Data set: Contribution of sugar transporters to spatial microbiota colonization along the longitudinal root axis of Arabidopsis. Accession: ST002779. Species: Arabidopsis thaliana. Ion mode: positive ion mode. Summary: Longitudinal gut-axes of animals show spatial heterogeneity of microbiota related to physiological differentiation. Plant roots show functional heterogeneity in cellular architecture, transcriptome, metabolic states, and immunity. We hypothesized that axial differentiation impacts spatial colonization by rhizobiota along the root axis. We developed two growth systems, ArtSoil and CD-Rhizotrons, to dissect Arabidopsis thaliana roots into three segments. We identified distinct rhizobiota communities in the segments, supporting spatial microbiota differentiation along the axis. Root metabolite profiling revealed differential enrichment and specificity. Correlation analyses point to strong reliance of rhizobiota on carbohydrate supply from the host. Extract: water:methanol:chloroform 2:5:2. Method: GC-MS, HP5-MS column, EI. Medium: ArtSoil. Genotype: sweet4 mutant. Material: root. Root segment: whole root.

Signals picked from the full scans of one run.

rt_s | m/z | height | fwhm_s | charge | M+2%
1317 | 156.0 | 2.8e3 | 3 | - | -
1317 | 199.0 | 2.3e3 | 2 | - | -
1317 | 210.0 | 2.4e3 | 4 | - | -
1319 | 344.1 | 2.6e3 | 2 | - | -
1320 | 230.1 | 1.2e4 | 2 | - | -
1320 | 318.1 | 9.1e3 | 2 | - | -
1320 | 293.1 | 5.7e3 | 2 | - | -
1320 | 306.1 | 4.4e3 | 2 | - | -
1320 | 307.1 | 2.5e3 | 2 | 1 | -
1320 | 294.1 | 2.3e3 | 2 | - | -
1320 | 433.2 | 1.0e4 | 2 | 1 | 24
1320 | 305.1 | 1.0e4 | 2 | - | -
1320 | 265.1 | 6.8e3 | 2 | 1 | -
1320 | 291.1 | 3.7e3 | 2 | - | -
1320 | 523.3 | 2.4e3 | 2 | - | -
1329 | 271.1 | 4.2e3 | 3 | - | -
1329 | 354.2 | 1.7e4 | 2 | - | -
1329 | 243.1 | 4.6e3 | 5 | - | -
1329 | 145.0 | 3.4e3 | 3 | - | -
1329 | 206.1 | 2.8e3 | 5 | - | -
1329 | 451.2 | 2.2e3 | 2 | - | -
1329 | 267.0 | 1.0e4 | 2 | 1 | -
1329 | 339.1 | 4.4e3 | 2 | 1 | -
1329 | 450.2 | 3.9e3 | 2 | - | -
1329 | 319.1 | 2.9e3 | 4 | - | -
1329 | 417.0 | 2.2e3 | 2 | 1 | -
1329 | 282.1 | 2.0e4 | 2 | - | -
1329 | 341.0 | 1.8e4 | 2 | 1 | 28
1329 | 283.0 | 1.2e4 | 2 | 1 | -
1329 | 369.1 | 1.2e4 | 2 | - | -
1329 | 327.0 | 8.4e3 | 3 | 1 | -
1329 | 401.0 | 7.1e3 | 2 | 1 | -
1329 | 415.0 | 6.4e3 | 2 | - | -
1329 | 265.0 | 5.9e3 | 3 | - | -
1329 | 325.0 | 4.6e3 | 2 | 1 | -
1329 | 279.1 | 4.4e3 | 2 | - | -
1329 | 269.0 | 3.4e3 | 10 | - | -
1329 | 371.1 | 2.9e3 | 2 | 1 | -
1329 | 266.0 | 2.6e3 | 2 | - | -
1329 | 503.2 | 1.7e4 | 2 | 1 | -
1329 | 431.1 | 1.4e4 | 2 | 1 | -
1329 | 505.1 | 6.1e3 | 2 | 1 | 17
1329 | 370.1 | 5.1e3 | 2 | - | -
1329 | 416.0 | 3.0e3 | 2 | - | -
1329 | 235.0 | 2.8e3 | 2 | - | -
1329 | 399.0 | 2.7e3 | 2 | - | -
1329 | 403.0 | 2.6e3 | 3 | 1 | -
1330 | 475.0 | 2.2e3 | 2 | 1 | -
1331 | 361.2 | 1.3e4 | 2 | 1 | 19
1331 | 169.0 | 1.0e4 | 2 | - | -
1331 | 230.1 | 6.1e3 | 2 | - | -
1331 | 231.1 | 2.6e3 | 4 | - | -
1331 | 170.0 | 2.6e3 | 2 | - | -
1331 | 315.1 | 9.6e3 | 2 | 1 | 19
1331 | 258.1 | 3.1e3 | 2 | - | -
1332 | 299.0 | 6.2e3 | 5 | 1 | -
1332 | 236.0 | 2.2e3 | 2 | - | -
1339 | 203.0 | 2.8e3 | 2 | - | -
1339 | 467.4 | 2.6e3 | 2 | 1 | 14
1344 | 315.1 | 2.6e3 | 3 | - | -
1346 | 378.2 | 2.5e3 | 2 | - | -
1346 | 361.1 | 2.4e3 | 2 | - | -
1352 | 455.4 | 4.5e3 | 2 | 1 | 15
1358 | 156.1 | 2.3e3 | 2 | - | -
1358 | 361.1 | 2.6e3 | 2 | - | -
1361 | 119.0 | 7.5e3 | 2 | 1 | -
1361 | 134.0 | 5.1e3 | 2 | - | -
1362 | 227.0 | 2.8e3 | 3 | - | -
1365 | 271.1 | 4.6e3 | 2 | - | -
1365 | 319.1 | 2.7e3 | 2 | - | -
1365 | 157.0 | 2.4e3 | 3 | - | -
1365 | 206.0 | 2.2e3 | 3 | - | -
1365 | 361.2 | 1.6e4 | 2 | 1 | 17
1365 | 169.0 | 6.1e3 | 2 | 1 | -
1365 | 243.1 | 5.1e3 | 2 | - | -
1365 | 203.0 | 2.7e3 | 3 | - | -
1365 | 264.1 | 7.5e3 | 2 | - | -
1365 | 450.2 | 2.6e3 | 3 | - | -
1365 | 245.1 | 2.5e3 | 2 | - | -
1365 | 234.0 | 2.2e3 | 2 | - | -
1372 | 211.0 | 2.2e3 | 11 | 1 | -
1372 | 324.9 | 3.2e3 | 3 | 1 | -
1373 | 341.0 | 1.4e4 | 3 | 1 | -
1373 | 369.1 | 7.4e3 | 2 | 1 | -
1373 | 371.1 | 2.8e3 | 2 | 1 | 26
1373 | 268.0 | 2.6e3 | 3 | - | -
1373 | 295.1 | 1.5e4 | 2 | 1 | 24
1373 | 430.1 | 1.4e4 | 2 | - | -
1373 | 503.2 | 1.1e4 | 2 | 1 | -
1373 | 431.1 | 9.1e3 | 2 | 1 | 17
1373 | 267.0 | 7.9e3 | 3 | - | -
1373 | 415.1 | 4.8e3 | 2 | 1 | -
1373 | 401.0 | 4.7e3 | 2 | 1 | -
1373 | 505.1 | 4.1e3 | 2 | 1 | 16
1373 | 279.1 | 3.1e3 | 2 | - | -
1373 | 145.0 | 2.5e3 | 5 | - | -
1382 | 487.2 | 7.5e3 | 4 | 1 | -
1388 | 482.4 | 2.5e3 | 2 | 1 | -
1392 | 297.1 | 1.0e4 | 2 | 1 | -
1393 | 232.1 | 6.5e3 | 2 | - | -
1399 | 136.1 | 2.7e3 | 3 | - | -
1399 | 107.1 | 9.8e3 | 2 | - | -
1399 | 161.1 | 8.0e3 | 2 | - | -
1399 | 97.1 | 7.5e3 | 3 | - | -
1399 | 151.0 | 3.0e3 | 3 | - | -
1399 | 158.0 | 2.9e3 | 3 | - | -
1399 | 247.2 | 2.8e3 | 2 | - | -
1399 | 171.0 | 2.8e3 | 2 | - | -
1399 | 174.1 | 2.2e3 | 2 | - | -
1399 | 255.1 | 1.0e4 | 2 | 1 | -
1399 | 131.0 | 1.0e4 | 3 | - | -
1399 | 342.3 | 9.7e3 | 2 | - | -
1399 | 109.0 | 8.6e3 | 2 | - | -
1399 | 105.0 | 8.5e3 | 2 | - | -
1399 | 71.1 | 7.5e3 | 3 | - | -
1399 | 163.1 | 7.3e3 | 3 | - | -
1399 | 143.1 | 7.3e3 | 2 | - | -
1399 | 91.0 | 6.9e3 | 3 | - | -
1399 | 160.1 | 6.5e3 | 2 | - | -
1399 | 93.1 | 6.4e3 | 2 | - | -
1399 | 213.1 | 5.8e3 | 2 | - | -
1399 | 173.1 | 5.2e3 | 2 | - | -
1399 | 203.1 | 4.9e3 | 3 | - | -
1399 | 120.1 | 4.9e3 | 3 | - | -
1399 | 175.1 | 4.5e3 | 3 | - | -
1399 | 157.1 | 4.5e3 | 2 | - | -
1399 | 215.1 | 4.1e3 | 2 | - | -
1399 | 233.1 | 3.4e3 | 3 | - | -
1399 | 169.0 | 3.3e3 | 4 | - | -
1399 | 132.0 | 3.2e3 | 3 | - | -
1399 | 199.1 | 2.9e3 | 2 | - | -
1399 | 108.1 | 2.6e3 | 3 | - | -
1399 | 185.1 | 2.6e3 | 2 | - | -
1399 | 162.1 | 2.5e3 | 2 | - | -
1400 | 367.3 | 1.5e4 | 2 | 1 | 12
1400 | 472.4 | 1.4e4 | 2 | 1 | 16
1400 | 121.1 | 1.2e4 | 2 | - | -
1400 | 95.1 | 1.2e4 | 3 | - | -
1400 | 145.1 | 1.1e4 | 2 | - | -
1400 | 119.1 | 1.1e4 | 2 | - | -
1400 | 81.1 | 9.2e3 | 3 | - | -
1400 | 261.2 | 7.6e3 | 2 | 1 | 13
1400 | 130.1 | 7.0e3 | 2 | - | -
1400 | 67.0 | 5.0e3 | 3 | - | -
1400 | 111.1 | 4.9e3 | 3 | - | -
1400 | 457.4 | 4.8e3 | 2 | 1 | 11
1400 | 189.1 | 4.6e3 | 3 | - | -
1400 | 146.1 | 4.3e3 | 3 | - | -
1400 | 259.1 | 3.9e3 | 2 | - | -
1400 | 155.0 | 3.8e3 | 3 | - | -
1400 | 137.0 | 3.3e3 | 2 | - | -
1400 | 125.1 | 3.2e3 | 4 | - | -
1400 | 201.1 | 2.9e3 | 2 | - | -
1400 | 122.1 | 2.8e3 | 2 | - | -
1400 | 229.1 | 2.8e3 | 2 | - | -
1400 | 106.0 | 2.7e3 | 2 | - | -
1400 | 144.0 | 2.6e3 | 2 | - | -
1400 | 245.1 | 2.3e3 | 2 | - | -
1400 | 159.1 | 8.6e3 | 2 | - | -
1400 | 123.1 | 4.9e3 | 3 | - | -
1400 | 315.2 | 3.0e3 | 3 | - | -
1400 | 273.2 | 2.6e3 | 3 | - | -
1400 | 289.2 | 2.6e3 | 2 | - | -
1400 | 110.1 | 2.2e3 | 3 | - | -
1400 | 257.1 | 5.7e3 | 3 | - | -
1400 | 258.1 | 3.9e3 | 2 | - | -
1401 | 361.1 | 2.8e3 | 8 | - | -
1411 | 144.1 | 2.9e3 | 2 | - | -
1411 | 196.0 | 2.5e3 | 3 | - | -
1411 | 225.1 | 2.2e3 | 3 | - | -
1411 | 343.2 | 7.5e3 | 3 | - | -
1411 | 120.1 | 6.2e3 | 2 | - | -
1411 | 134.1 | 4.4e3 | 3 | - | -
1411 | 156.0 | 3.9e3 | 3 | - | -
1411 | 295.1 | 3.8e3 | 3 | - | -
1411 | 241.1 | 3.8e3 | 2 | - | -
1411 | 82.1 | 3.8e3 | 3 | - | -
1411 | 108.1 | 3.1e3 | 2 | - | -
1411 | 122.1 | 2.9e3 | 2 | - | -
1411 | 70.0 | 2.9e3 | 6 | - | -
1411 | 240.1 | 2.7e3 | 2 | - | -
1411 | 273.2 | 2.5e3 | 3 | - | -
1411 | 245.1 | 2.2e3 | 3 | - | -
1411 | 309.2 | 2.2e3 | 2 | - | -
1411 | 81.1 | 2.0e4 | 2 | - | -
1411 | 159.1 | 1.9e4 | 2 | - | -
1411 | 145.1 | 1.6e4 | 2 | - | -
1411 | 355.3 | 1.6e4 | 2 | 1 | -
1411 | 95.1 | 1.4e4 | 2 | - | -
1411 | 97.1 | 1.4e4 | 2 | - | -
1411 | 105.1 | 1.3e4 | 2 | - | -
1411 | 107.1 | 1.3e4 | 2 | - | -
1411 | 131.0 | 1.3e4 | 2 | - | -
1411 | 351.3 | 1.2e4 | 2 | - | -
1411 | 379.3 | 1.2e4 | 2 | 1 | 11
1411 | 139.1 | 1.1e4 | 2 | 1 | 20
1411 | 161.1 | 1.1e4 | 2 | 1 | -
1411 | 135.1 | 1.1e4 | 3 | - | -
1411 | 91.1 | 1.0e4 | 2 | - | -
1411 | 109.1 | 9.8e3 | 2 | - | -
